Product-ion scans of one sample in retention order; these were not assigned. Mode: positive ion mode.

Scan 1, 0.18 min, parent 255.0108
  56.965 ... 100%
  55.935 ... 38%
  231.995 ... 30%
  250.005 ... 29%
  73.991 ... 11%
  72.937 ... 9%
  51.023 ... 6%
  213.923 ... 5%
  57.070 ... 4%
  95.049 ... 4%
  231.935 ... 3%

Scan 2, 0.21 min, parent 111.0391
  55.935 ... 100%
  72.937 ... 75%
  70.942 ... 46%
  57.935 ... 37%
  90.948 ... 34%
  56.965 ... 32%
  53.939 ... 31%
  88.952 ... 19%
  91.925 ... 10%
  59.931 ... 8%
  67.054 ... 7%

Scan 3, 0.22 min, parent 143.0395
  55.935 ... 100%
  72.937 ... 90%
  56.965 ... 45%
  56.943 ... 43%
  84.960 ... 40%
  90.948 ... 33%
  113.964 ... 28%
  97.008 ... 23%
  131.974 ... 21%
  57.935 ... 19%
  120.024 ... 16%
  102.971 ... 13%
  116.972 ... 7%
  120.981 ... 5%

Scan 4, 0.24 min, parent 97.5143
  55.935 ... 100%
  56.965 ... 73%
  72.937 ... 67%
  90.948 ... 21%
  56.943 ... 12%
  53.939 ... 4%
  70.942 ... 3%

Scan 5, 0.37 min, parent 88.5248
  56.965 ... 100%
  55.935 ... 34%
  72.937 ... 15%
  57.935 ... 7%
  80.888 ... 7%

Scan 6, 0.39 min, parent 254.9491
  56.965 ... 100%
  250.006 ... 43%
  231.995 ... 36%
  55.935 ... 29%
  73.991 ... 10%
  72.937 ... 10%
  57.070 ... 5%
  51.023 ... 4%
  69.070 ... 3%

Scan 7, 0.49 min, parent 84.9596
  56.965 ... 100%
  84.960 ... 17%
  71.952 ... 16%
  53.003 ... 3%

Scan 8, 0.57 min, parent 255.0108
  56.965 ... 100%
  250.005 ... 41%
  231.995 ... 38%
  55.935 ... 28%
  72.937 ... 13%
  213.922 ... 6%
  73.991 ... 6%
  51.023 ... 5%
  231.933 ... 4%
  57.070 ... 4%
  57.935 ... 3%
  251.008 ... 3%
  55.055 ... 3%
  153.020 ... 3%

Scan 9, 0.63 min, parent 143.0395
  55.935 ... 100%
  72.937 ... 94%
  84.960 ... 57%
  56.943 ... 51%
  56.965 ... 50%
  113.964 ... 44%
  90.948 ... 38%
  131.974 ... 27%
  97.008 ... 26%
  57.935 ... 21%
  102.970 ... 19%
  120.024 ... 16%
  116.972 ... 7%
  108.958 ... 6%

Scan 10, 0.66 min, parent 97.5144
  55.935 ... 100%
  56.965 ... 63%
  72.937 ... 60%
  90.948 ... 28%
  56.943 ... 8%
  76.937 ... 3%

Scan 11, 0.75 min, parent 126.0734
  56.965 ... 100%
  84.960 ... 76%
  102.970 ... 23%
  71.952 ... 11%
  120.981 ... 11%
  93.037 ... 6%
  53.940 ... 4%

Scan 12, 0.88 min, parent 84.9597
  56.965 ... 100%
  84.960 ... 23%
  71.952 ... 12%

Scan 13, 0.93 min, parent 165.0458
  56.965 ... 100%
  57.070 ... 39%
  55.935 ... 16%
  53.003 ... 6%
  50.016 ... 6%
  116.966 ... 5%
  65.939 ... 5%
  142.968 ... 5%
  141.979 ... 5%
  73.991 ... 5%
  147.080 ... 5%
  118.963 ... 4%
  51.023 ... 4%
  63.943 ... 4%

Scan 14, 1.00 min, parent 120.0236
  97.008 ... 100%
  120.024 ... 45%
  56.965 ... 18%
  91.054 ... 5%

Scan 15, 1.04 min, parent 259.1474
  56.965 ... 100%
  55.935 ... 30%
  60.958 ... 30%
  218.152 ... 28%
  84.960 ... 22%
  120.981 ... 18%
  194.944 ... 15%
  57.070 ... 14%
  102.970 ... 7%
  235.988 ... 6%
  71.952 ... 6%
  72.937 ... 5%
  254.000 ... 4%
  249.832 ... 3%

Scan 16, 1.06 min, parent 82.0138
  56.965 ... 100%
  58.998 ... 29%
  71.029 ... 17%
  77.008 ... 17%

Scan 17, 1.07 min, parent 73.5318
  58.998 ... 100%
  59.521 ... 44%
  71.029 ... 31%
  68.526 ... 20%
  59.999 ... 15%
  60.996 ... 13%
  55.055 ... 9%
  71.530 ... 4%
  64.955 ... 4%
  69.525 ... 3%

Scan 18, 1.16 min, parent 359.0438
  359.044 ... 100%
  269.048 ... 25%
  62.982 ... 19%
  96.922 ... 18%
  132.003 ... 9%
  301.038 ... 8%
  232.897 ... 6%
  199.991 ... 6%
  204.025 ... 5%
  114.893 ... 3%
  255.033 ... 3%
  146.019 ... 2%
  226.006 ... 2%
  112.896 ... 2%

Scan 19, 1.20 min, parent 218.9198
  82.945 ... 100%
  90.977 ... 23%
  80.948 ... 8%

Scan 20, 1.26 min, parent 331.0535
  331.054 ... 100%
  56.965 ... 25%
  287.055 ... 3%
  295.209 ... 1%

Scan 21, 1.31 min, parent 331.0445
  56.965 ... 100%
  287.055 ... 12%
  305.066 ... 8%
  71.952 ... 4%

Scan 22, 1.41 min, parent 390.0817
  56.965 ... 100%
  331.045 ... 51%
  243.066 ... 10%
  287.055 ... 10%
  149.024 ... 8%
  225.054 ... 5%
  71.952 ... 5%
  291.972 ... 5%
  345.981 ... 4%
  332.046 ... 4%

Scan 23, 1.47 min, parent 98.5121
  56.965 ... 100%
  57.935 ... 17%
  55.935 ... 8%
  72.937 ... 8%

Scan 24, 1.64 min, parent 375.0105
  56.965 ... 100%
  261.014 ... 16%
  375.011 ... 14%
  243.003 ... 13%
  350.015 ... 3%

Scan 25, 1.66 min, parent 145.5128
  56.965 ... 100%
  59.931 ... 12%
  97.008 ... 11%
  68.997 ... 4%
  55.935 ... 3%
  58.065 ... 3%

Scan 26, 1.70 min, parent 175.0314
  56.965 ... 100%
  97.007 ... 18%
  84.960 ... 18%
  165.007 ... 9%
  55.935 ... 9%
  70.065 ... 8%
  119.002 ... 7%
  125.003 ... 7%
  102.970 ... 3%
  106.992 ... 3%

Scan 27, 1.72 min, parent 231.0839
  56.965 ... 100%
  231.084 ... 26%
  204.018 ... 16%
  84.960 ... 14%
  55.935 ... 13%
  158.012 ... 5%
  173.894 ... 4%
  201.980 ... 4%
  73.992 ... 3%

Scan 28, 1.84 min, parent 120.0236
  97.008 ... 100%
  120.024 ... 49%
  56.965 ... 19%
  78.997 ... 13%
  91.054 ... 7%
  55.054 ... 3%

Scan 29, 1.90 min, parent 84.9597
  56.965 ... 100%
  84.960 ... 18%
  71.952 ... 14%

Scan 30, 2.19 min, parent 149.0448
  55.935 ... 100%
  71.929 ... 98%
  93.037 ... 84%
  72.937 ... 74%
  91.057 ... 63%
  125.961 ... 55%
  79.021 ... 49%
  65.039 ... 49%
  97.008 ... 49%
  56.965 ... 49%
  149.045 ... 25%
  130.967 ... 23%
  81.000 ... 21%
  50.015 ... 18%

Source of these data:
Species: Homo sapiens
Acquired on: Q Exactive
Clinical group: first episode psychosis
Material: plasma
Dataset: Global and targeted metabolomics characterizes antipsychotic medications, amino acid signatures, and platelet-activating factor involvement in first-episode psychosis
